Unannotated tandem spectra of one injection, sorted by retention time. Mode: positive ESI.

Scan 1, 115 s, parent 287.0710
mz:287.0703 ab:100, mz:285.1909 ab:14, mz:119.0798 ab:11, mz:260.9581 ab:10, mz:271.1070 ab:10
mz:203.0670 ab:9, mz:140.0700 ab:9, mz:269.1198 ab:9, mz:274.0781 ab:9, mz:285.0963 ab:9

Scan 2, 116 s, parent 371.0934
mz:371.0960 ab:100, mz:207.0643 ab:75, mz:332.0633 ab:48, mz:177.0556 ab:39, mz:369.1496 ab:30
mz:271.0378 ab:23, mz:245.0396 ab:16, mz:177.0323 ab:15, mz:123.0387 ab:13, mz:147.0433 ab:12

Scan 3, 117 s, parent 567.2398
mz:567.2385 ab:100, mz:481.2036 ab:71, mz:259.1189 ab:25, mz:439.1790 ab:16, mz:302.1235 ab:13
mz:482.2055 ab:10, mz:463.1982 ab:6, mz:301.1429 ab:6, mz:284.1179 ab:5, mz:277.1298 ab:5

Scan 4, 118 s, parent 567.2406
mz:567.2410 ab:100, mz:481.2053 ab:62, mz:259.1175 ab:34, mz:439.1835 ab:20, mz:482.2034 ab:16
mz:227.1680 ab:16, mz:302.1239 ab:14, mz:260.1210 ab:11, mz:259.0921 ab:9, mz:379.1611 ab:7

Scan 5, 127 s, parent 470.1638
mz:222.1090 ab:100, mz:177.0541 ab:67, mz:127.0375 ab:18, mz:207.1367 ab:17, mz:467.1501 ab:16
mz:430.1749 ab:14, mz:185.0999 ab:12, mz:385.1462 ab:12, mz:225.1495 ab:11, mz:187.1095 ab:10

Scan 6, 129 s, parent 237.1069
mz:91.0533 ab:100, mz:207.0370 ab:44, mz:216.0480 ab:33, mz:158.9959 ab:28, mz:171.0219 ab:28
mz:177.0036 ab:28, mz:173.0101 ab:21, mz:147.1199 ab:19, mz:220.1704 ab:18, mz:224.0594 ab:15

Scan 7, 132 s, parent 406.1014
mz:406.1028 ab:100, mz:85.0298 ab:12, mz:261.0478 ab:12, mz:377.0526 ab:11, mz:334.0901 ab:9
mz:105.0190 ab:9, mz:153.0168 ab:9, mz:137.0539 ab:8, mz:343.0790 ab:7, mz:333.0666 ab:7

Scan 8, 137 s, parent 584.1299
mz:584.1302 ab:100, mz:313.0719 ab:40, mz:433.1177 ab:31, mz:405.0508 ab:20, mz:387.0367 ab:18
mz:455.0890 ab:18, mz:369.0315 ab:16, mz:207.0641 ab:15, mz:331.1136 ab:14, mz:417.0565 ab:13

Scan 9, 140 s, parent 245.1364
mz:245.1384 ab:100, mz:189.0524 ab:15, mz:129.0532 ab:13, mz:219.0711 ab:11, mz:219.2707 ab:10
mz:229.0859 ab:10, mz:235.0677 ab:10, mz:243.0228 ab:10, mz:187.0948 ab:7, mz:146.0413 ab:7

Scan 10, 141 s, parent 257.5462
mz:229.0493 ab:100, mz:246.0360 ab:97, mz:188.0227 ab:72, mz:237.0333 ab:63, mz:209.0203 ab:62
mz:254.0402 ab:62, mz:228.0282 ab:53, mz:227.0713 ab:47, mz:127.0364 ab:44, mz:217.0871 ab:40

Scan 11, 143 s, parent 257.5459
mz:229.0510 ab:100, mz:234.9416 ab:98, mz:207.0876 ab:88, mz:213.0559 ab:86, mz:219.1003 ab:84
mz:235.9871 ab:84, mz:198.0720 ab:75, mz:118.0370 ab:71, mz:252.9436 ab:67, mz:198.9293 ab:65

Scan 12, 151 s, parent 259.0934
mz:259.0939 ab:100, mz:188.0704 ab:34, mz:229.0487 ab:33, mz:242.1209 ab:19, mz:252.0770 ab:19
mz:213.0506 ab:18, mz:243.0949 ab:11, mz:205.0411 ab:11, mz:230.0403 ab:8, mz:130.0591 ab:8

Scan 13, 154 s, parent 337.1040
mz:337.1039 ab:100, mz:133.0630 ab:17, mz:189.0371 ab:16, mz:85.0266 ab:15, mz:145.0462 ab:12
mz:306.0795 ab:10, mz:312.9385 ab:9, mz:318.0425 ab:9, mz:317.0566 ab:9, mz:335.0831 ab:8

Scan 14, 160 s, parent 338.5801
mz:271.0601 ab:100, mz:293.0639 ab:19, mz:127.0385 ab:17, mz:288.9918 ab:17, mz:95.0869 ab:16
mz:240.0835 ab:16, mz:253.0588 ab:16, mz:327.0565 ab:16, mz:201.0081 ab:15, mz:319.1019 ab:14

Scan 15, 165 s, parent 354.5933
mz:343.0898 ab:100, mz:303.0856 ab:53, mz:325.0746 ab:40, mz:334.0769 ab:38, mz:153.0171 ab:22
mz:304.0856 ab:14, mz:177.0453 ab:13, mz:253.0637 ab:12, mz:221.0257 ab:11, mz:183.0791 ab:11

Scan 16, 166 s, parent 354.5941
mz:343.0879 ab:100, mz:303.0836 ab:88, mz:325.0739 ab:66, mz:334.0859 ab:61, mz:153.0143 ab:60
mz:237.0271 ab:37, mz:219.0178 ab:33, mz:304.0778 ab:27, mz:177.0533 ab:26, mz:324.0908 ab:23

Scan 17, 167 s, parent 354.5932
mz:303.0845 ab:100, mz:325.0790 ab:70, mz:153.0171 ab:60, mz:334.0783 ab:58, mz:177.0527 ab:48
mz:301.0664 ab:45, mz:343.0832 ab:42, mz:222.0331 ab:19, mz:237.0230 ab:19, mz:203.0212 ab:18

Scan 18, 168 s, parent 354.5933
mz:343.0831 ab:100, mz:325.0745 ab:84, mz:334.0791 ab:83, mz:303.0884 ab:66, mz:153.0129 ab:33
mz:177.0537 ab:29, mz:261.0553 ab:17, mz:129.0509 ab:16, mz:167.0698 ab:16, mz:219.0170 ab:15

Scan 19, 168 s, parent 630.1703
mz:303.0854 ab:100, mz:630.1693 ab:42, mz:476.1133 ab:26, mz:301.0694 ab:24, mz:449.1429 ab:22
mz:465.1367 ab:20, mz:153.0175 ab:18, mz:177.0522 ab:18, mz:304.0879 ab:17, mz:611.2001 ab:14

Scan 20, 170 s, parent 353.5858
mz:301.0735 ab:100, mz:302.0717 ab:21, mz:343.0854 ab:19, mz:286.0443 ab:19, mz:83.0927 ab:17
mz:158.9936 ab:17, mz:124.9898 ab:16, mz:303.0844 ab:14, mz:333.0992 ab:14, mz:285.1129 ab:11

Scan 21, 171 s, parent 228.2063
mz:183.1485 ab:100, mz:228.2072 ab:58, mz:184.1526 ab:23, mz:214.0516 ab:22, mz:213.0543 ab:14
mz:221.0756 ab:9, mz:158.9947 ab:8, mz:209.1139 ab:8, mz:166.0735 ab:8, mz:115.0513 ab:7

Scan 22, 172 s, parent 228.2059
mz:183.1465 ab:100, mz:228.2066 ab:51, mz:184.1522 ab:33, mz:221.0721 ab:20, mz:185.0611 ab:15
mz:214.0616 ab:12, mz:172.0534 ab:10, mz:222.0221 ab:10, mz:211.1259 ab:10, mz:157.0156 ab:9

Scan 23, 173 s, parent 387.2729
mz:205.1296 ab:100, mz:206.1333 ab:15, mz:178.1196 ab:12, mz:207.0654 ab:7, mz:163.0724 ab:6
mz:226.0583 ab:5, mz:371.1627 ab:5, mz:85.0340 ab:5, mz:146.1049 ab:5, mz:147.0401 ab:5

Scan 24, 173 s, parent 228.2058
mz:175.0399 ab:100, mz:228.2024 ab:80, mz:183.1511 ab:68, mz:156.1367 ab:57, mz:177.0097 ab:43
mz:213.0541 ab:42, mz:129.0417 ab:33, mz:127.1081 ab:32, mz:169.0367 ab:32, mz:129.0631 ab:30

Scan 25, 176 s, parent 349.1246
mz:349.1246 ab:100, mz:245.1120 ab:36, mz:347.0767 ab:22, mz:219.1184 ab:14, mz:269.0691 ab:13
mz:143.0006 ab:10, mz:151.0363 ab:8, mz:319.0360 ab:7, mz:205.0436 ab:6, mz:320.0711 ab:6

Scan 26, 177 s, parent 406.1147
mz:297.1001 ab:100, mz:383.0996 ab:28, mz:279.0909 ab:27, mz:271.1245 ab:11, mz:315.1050 ab:11
mz:298.1025 ab:11, mz:269.1162 ab:6, mz:235.0958 ab:6, mz:233.0823 ab:6, mz:89.0586 ab:5

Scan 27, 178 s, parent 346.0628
mz:346.0649 ab:100, mz:332.0542 ab:80, mz:299.1235 ab:72, mz:344.1341 ab:61, mz:323.0209 ab:59
mz:331.0955 ab:54, mz:193.0343 ab:52, mz:284.9850 ab:48, mz:207.0679 ab:46, mz:233.0370 ab:46

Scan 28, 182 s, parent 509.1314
mz:494.1777 ab:100, mz:509.1285 ab:49, mz:207.0650 ab:41, mz:495.1799 ab:24, mz:307.1268 ab:21
mz:177.0544 ab:14, mz:191.0789 ab:14, mz:377.0544 ab:13, mz:451.1791 ab:10, mz:496.1816 ab:9

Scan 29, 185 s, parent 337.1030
mz:337.1057 ab:100, mz:217.0756 ab:12, mz:188.0808 ab:11, mz:335.1464 ab:11, mz:120.0868 ab:10
mz:335.1191 ab:9, mz:177.0541 ab:9, mz:213.0377 ab:9, mz:321.2420 ab:9, mz:245.0400 ab:9

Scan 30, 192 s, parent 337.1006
mz:337.1049 ab:100, mz:155.0407 ab:8, mz:81.0824 ab:8, mz:318.0936 ab:7, mz:319.1439 ab:7
mz:159.1176 ab:7, mz:144.0593 ab:6, mz:245.1068 ab:6, mz:314.0428 ab:6, mz:323.0566 ab:6

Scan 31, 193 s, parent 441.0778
mz:441.0804 ab:100, mz:338.0799 ab:34, mz:347.0860 ab:12, mz:419.1354 ab:11, mz:343.1002 ab:10
mz:276.0374 ab:9, mz:291.0388 ab:8, mz:353.9792 ab:7, mz:325.1090 ab:7, mz:207.0690 ab:7

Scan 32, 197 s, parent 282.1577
mz:282.1589 ab:100, mz:260.1029 ab:18, mz:237.1458 ab:18, mz:201.1358 ab:17, mz:97.0995 ab:17
mz:230.0510 ab:15, mz:115.0389 ab:15, mz:196.0444 ab:15, mz:237.0289 ab:14, mz:239.1467 ab:14

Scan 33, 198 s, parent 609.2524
mz:207.0640 ab:100, mz:175.0371 ab:17, mz:301.0695 ab:15, mz:369.1176 ab:11, mz:208.0689 ab:11
mz:351.1068 ab:7, mz:147.0424 ab:6, mz:303.0865 ab:4, mz:177.0543 ab:4, mz:370.1157 ab:3

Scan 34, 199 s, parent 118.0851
mz:118.0851 ab:100, mz:107.8694 ab:4

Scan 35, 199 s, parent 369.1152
mz:207.0617 ab:100, mz:367.2108 ab:28, mz:347.1148 ab:21, mz:147.0433 ab:16, mz:175.0374 ab:15
mz:279.0704 ab:15, mz:351.0983 ab:15, mz:300.0858 ab:14, mz:145.0274 ab:13, mz:211.0351 ab:13

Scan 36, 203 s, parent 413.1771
mz:251.1260 ab:100, mz:405.1756 ab:32, mz:218.0804 ab:25, mz:249.0821 ab:24, mz:305.1309 ab:24
mz:213.0370 ab:23, mz:157.0727 ab:23, mz:249.1562 ab:21, mz:367.1078 ab:21, mz:397.1771 ab:21

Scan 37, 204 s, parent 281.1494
mz:281.1510 ab:100, mz:146.0625 ab:19, mz:191.0099 ab:18, mz:191.1156 ab:17, mz:186.7907 ab:17
mz:263.1361 ab:17, mz:277.0741 ab:15, mz:109.0975 ab:13, mz:128.0475 ab:13, mz:157.9873 ab:12

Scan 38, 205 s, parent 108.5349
mz:98.5120 ab:100, mz:96.0082 ab:28, mz:99.5107 ab:14, mz:87.0085 ab:14

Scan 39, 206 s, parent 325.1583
mz:316.1517 ab:100, mz:301.1453 ab:96, mz:315.1462 ab:60, mz:307.1474 ab:34, mz:316.6572 ab:26
mz:306.1420 ab:24, mz:244.9897 ab:23, mz:323.1877 ab:23, mz:300.1449 ab:22, mz:263.0085 ab:20

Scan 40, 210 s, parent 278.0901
mz:235.0699 ab:100, mz:226.0673 ab:43, mz:278.0915 ab:33, mz:133.0632 ab:21, mz:203.0225 ab:20
mz:269.0864 ab:20, mz:215.0728 ab:16, mz:189.1283 ab:15, mz:199.0595 ab:15, mz:177.0048 ab:14

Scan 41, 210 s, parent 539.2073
mz:539.2075 ab:100, mz:453.1711 ab:55, mz:454.1765 ab:17, mz:435.1604 ab:12, mz:167.0304 ab:6
mz:307.0868 ab:5, mz:507.4980 ab:5, mz:537.2688 ab:5, mz:207.0638 ab:5, mz:484.6750 ab:4

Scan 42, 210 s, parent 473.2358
mz:473.2365 ab:100, mz:311.1449 ab:16, mz:149.0951 ab:11, mz:121.0991 ab:9, mz:122.1016 ab:8
mz:129.0111 ab:7, mz:448.1602 ab:7, mz:413.2060 ab:7, mz:229.1790 ab:6, mz:452.1876 ab:6

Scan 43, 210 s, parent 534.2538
mz:143.0693 ab:100, mz:233.1146 ab:88, mz:251.1266 ab:66, mz:453.1694 ab:49, mz:215.1056 ab:48
mz:125.0603 ab:45, mz:413.1818 ab:35, mz:395.1542 ab:27, mz:187.1098 ab:26, mz:531.1788 ab:23

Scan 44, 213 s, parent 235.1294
mz:235.1281 ab:100, mz:212.9643 ab:36, mz:223.0759 ab:20, mz:161.0912 ab:18, mz:201.1629 ab:17
mz:81.0677 ab:16, mz:212.0728 ab:16, mz:141.0772 ab:15, mz:128.9810 ab:15, mz:186.9297 ab:14

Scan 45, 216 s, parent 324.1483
mz:315.1436 ab:100, mz:300.1398 ab:64, mz:324.1501 ab:44, mz:306.1371 ab:31, mz:314.1423 ab:31
mz:191.0203 ab:26, mz:220.9914 ab:23, mz:254.0857 ab:21, mz:153.1242 ab:18, mz:287.1144 ab:18

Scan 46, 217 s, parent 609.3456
mz:307.2622 ab:100, mz:325.2728 ab:73, mz:305.2458 ab:61, mz:289.2505 ab:50, mz:323.2561 ab:45
mz:207.0614 ab:40, mz:343.2789 ab:31, mz:341.2679 ab:26, mz:249.0632 ab:24, mz:324.2587 ab:23

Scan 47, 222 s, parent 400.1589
mz:134.0597 ab:100, mz:400.1607 ab:32, mz:296.1110 ab:23, mz:152.0651 ab:11, mz:398.1992 ab:10
mz:271.1423 ab:8, mz:127.0353 ab:8, mz:337.0290 ab:8, mz:227.1594 ab:8, mz:388.0841 ab:7

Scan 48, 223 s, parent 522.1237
mz:274.0700 ab:100, mz:522.1226 ab:96, mz:275.0711 ab:19, mz:231.0500 ab:6, mz:498.4952 ab:3
mz:256.0595 ab:3, mz:518.9944 ab:2, mz:276.0815 ab:2, mz:507.5060 ab:2, mz:519.1935 ab:2

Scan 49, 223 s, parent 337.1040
mz:337.1025 ab:100, mz:171.0852 ab:7, mz:273.0900 ab:6, mz:298.1269 ab:6, mz:311.1450 ab:6
mz:318.9160 ab:6, mz:263.0913 ab:6, mz:331.0977 ab:6, mz:271.1190 ab:5, mz:281.9877 ab:5

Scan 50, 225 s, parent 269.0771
mz:269.0803 ab:100, mz:226.0007 ab:13, mz:98.9701 ab:13, mz:177.0180 ab:11, mz:117.0362 ab:10
mz:158.9893 ab:9, mz:167.0827 ab:9, mz:149.1266 ab:8, mz:191.0662 ab:8, mz:93.0153 ab:7

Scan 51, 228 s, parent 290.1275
mz:290.1304 ab:100, mz:130.0665 ab:19, mz:233.1044 ab:19, mz:259.0923 ab:18, mz:274.0688 ab:18
mz:260.0811 ab:16, mz:259.1210 ab:15, mz:203.8294 ab:15, mz:109.1002 ab:14, mz:209.0787 ab:13

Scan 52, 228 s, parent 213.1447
mz:213.1443 ab:100, mz:84.9617 ab:16, mz:172.9707 ab:15, mz:202.0606 ab:15, mz:203.1302 ab:15
mz:155.0839 ab:12, mz:189.1125 ab:11, mz:157.0100 ab:11, mz:126.0639 ab:10, mz:162.0007 ab:10

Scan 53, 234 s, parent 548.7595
mz:383.6745 ab:100, mz:384.1778 ab:76, mz:384.6772 ab:11, mz:487.2363 ab:8, mz:370.1786 ab:7
mz:310.1956 ab:6, mz:298.1322 ab:6, mz:302.0970 ab:6, mz:307.1202 ab:6, mz:375.6896 ab:5

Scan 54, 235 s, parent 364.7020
mz:86.0951 ab:100, mz:136.0731 ab:33, mz:354.1756 ab:29, mz:363.1705 ab:22, mz:332.1689 ab:21
mz:323.1621 ab:20, mz:174.0640 ab:19, mz:165.0929 ab:18, mz:197.8528 ab:18, mz:300.0504 ab:17

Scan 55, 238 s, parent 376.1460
mz:376.1468 ab:100, mz:130.0647 ab:23, mz:170.0599 ab:6, mz:362.1503 ab:3, mz:266.0782 ab:2
mz:280.0910 ab:2, mz:331.8365 ab:2, mz:163.0154 ab:2, mz:318.0827 ab:2, mz:366.1119 ab:2

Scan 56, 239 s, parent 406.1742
mz:165.0903 ab:100, mz:397.1680 ab:65, mz:282.1451 ab:51, mz:406.1765 ab:46, mz:388.1613 ab:38
mz:273.1373 ab:26, mz:260.1544 ab:19, mz:376.1474 ab:16, mz:387.1844 ab:16, mz:353.1942 ab:15

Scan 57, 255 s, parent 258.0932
mz:224.0821 ab:100, mz:229.0514 ab:39, mz:252.9493 ab:23, mz:258.0940 ab:22, mz:202.0890 ab:16
mz:234.9508 ab:16, mz:179.0671 ab:14, mz:207.0562 ab:14, mz:249.0875 ab:13, mz:231.0639 ab:12

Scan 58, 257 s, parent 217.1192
mz:217.1187 ab:100, mz:150.0527 ab:22, mz:201.0483 ab:18, mz:183.0727 ab:15, mz:137.9215 ab:13
mz:182.9393 ab:12, mz:204.0543 ab:11, mz:188.0922 ab:11, mz:201.1396 ab:11, mz:109.1019 ab:10

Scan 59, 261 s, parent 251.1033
mz:208.0841 ab:100, mz:251.1035 ab:22, mz:199.0771 ab:20, mz:190.0743 ab:11, mz:217.0925 ab:9
mz:178.0755 ab:9, mz:228.0973 ab:9, mz:200.0936 ab:8, mz:143.0004 ab:8, mz:98.0326 ab:7

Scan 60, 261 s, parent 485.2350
mz:485.2367 ab:100, mz:399.1977 ab:54, mz:400.1995 ab:10, mz:381.1865 ab:5, mz:339.1743 ab:3
mz:400.1608 ab:3, mz:285.1315 ab:2, mz:313.1297 ab:2, mz:271.1179 ab:2, mz:97.0301 ab:2

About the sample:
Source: Citrus sinensis
Instrument: maXis 4G
Preparation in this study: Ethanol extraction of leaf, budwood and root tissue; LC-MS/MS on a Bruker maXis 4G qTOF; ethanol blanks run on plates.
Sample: material: Roots; genotype: rootstock Sour Orange; setting: orchard grove; health: Sick; disease rating: 3.5; strain: Parson Brown scion; extract: ethanol
Study: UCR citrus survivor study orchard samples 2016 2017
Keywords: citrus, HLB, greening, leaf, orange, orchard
